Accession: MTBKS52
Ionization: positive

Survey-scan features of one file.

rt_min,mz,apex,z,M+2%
11.26,1024.608,1.8e1,-,-
11.27,560.183,3.1e1,-,-
11.27,1067.450,1.2e1,-,-
11.28,527.248,6.2e1,-,-
11.28,497.322,3.9e1,-,-
11.28,354.280,3.0e1,-,-
11.28,561.397,1.6e1,-,-
11.28,1063.427,1.4e1,-,-
11.28,1064.448,1.4e1,-,-
11.29,1011.525,3.8e1,-,-
11.29,635.213,3.3e1,-,-
11.29,282.094,1.4e1,-,-
11.29,403.159,1.4e1,-,-
11.29,483.315,1.3e1,-,-
11.30,524.311,2.2e1,-,-
11.30,130.970,1.7e1,-,-
11.30,525.283,1.4e1,-,-
11.31,546.373,5.5e1,-,-
11.31,560.384,4.3e1,-,-
11.31,529.252,3.0e1,-,-
11.31,1013.508,1.6e1,-,-
11.31,302.983,1.4e1,-,-
11.31,983.552,3.5e1,-,-
11.31,560.196,2.9e1,-,-
11.32,558.175,4.2e1,-,-
11.32,158.967,3.3e1,-,-
11.33,469.120,2.1e1,-,-
11.33,300.988,1.5e1,-,-
11.34,337.279,6.4e1,-,-
11.34,982.545,5.4e1,-,-
11.34,470.249,3.6e1,-,-
11.34,559.182,3.2e1,-,-
11.35,500.289,2.0e1,-,-
11.36,632.200,2.3e1,-,-
11.36,992.605,1.7e1,-,-
11.37,261.228,2.8e1,-,-
11.37,497.312,2.5e1,-,-
11.37,410.200,1.6e1,-,-
11.37,336.269,6.4e1,-,-
11.37,984.560,3.5e1,1,-
11.37,601.254,2.1e1,-,-
11.37,115.966,1.9e1,-,-
11.37,229.054,1.7e1,-,-
11.37,526.263,1.1e1,-,-
11.38,596.308,3.7e1,-,-
11.38,563.194,2.4e1,-,-
11.38,1039.710,2.0e1,-,-
11.39,412.217,6.0e1,-,-
11.39,1025.603,1.4e1,-,-
11.40,635.215,5.2e1,-,-
11.40,998.625,1.7e1,-,-
11.41,542.330,4.5e1,-,-
11.42,241.898,1.2e1,-,-
11.42,336.273,5.5e1,-,-
11.42,1039.677,2.4e1,-,-
11.42,500.278,1.6e1,-,-
11.42,410.191,1.4e1,-,-
11.43,482.318,2.6e1,-,-
11.44,558.172,2.3e1,-,-
11.44,143.961,1.9e1,-,-
11.44,511.256,1.3e1,-,-
11.45,633.214,5.0e1,-,-
11.45,546.803,1.5e1,-,-
11.45,101.071,1.3e1,-,-
11.45,112.519,1.2e1,-,-
11.46,538.310,5.6e1,-,-
11.46,632.209,3.1e1,-,-
11.46,535.228,1.5e1,-,-
11.47,497.309,4.3e1,-,-
11.47,128.954,2.4e1,-,-
11.48,1051.628,3.5e1,-,-
11.48,636.204,2.8e1,-,-
11.48,470.242,2.8e1,-,-
11.48,489.267,4.4e1,-,-
11.48,598.302,2.7e1,-,-
11.48,993.627,1.6e1,-,-
11.48,544.781,1.4e1,-,-
11.49,568.243,3.0e1,-,-
11.49,558.193,2.6e1,-,-
11.49,482.330,2.5e1,-,-
11.49,471.265,2.2e1,-,-
11.49,355.288,1.9e1,-,-
11.49,544.305,1.4e1,-,-
11.50,111.523,2.8e1,-,-
11.50,143.964,1.8e1,-,-
11.51,338.288,3.2e1,-,-
11.51,569.233,2.2e1,-,-
11.51,571.250,2.1e1,-,-
11.51,410.199,1.1e1,-,-
11.52,141.965,6.1e1,-,-
11.52,561.390,3.0e1,-,-
11.52,559.179,1.9e1,-,-
11.52,500.285,1.5e1,-,-
11.53,262.229,1.7e1,-,-
11.53,619.262,2.7e1,-,-
11.53,1051.637,2.6e1,-,-
11.53,598.315,2.5e1,-,-
11.53,117.966,1.4e1,-,-
11.54,154.997,1.8e1,-,-
11.55,113.966,2.9e1,-,-
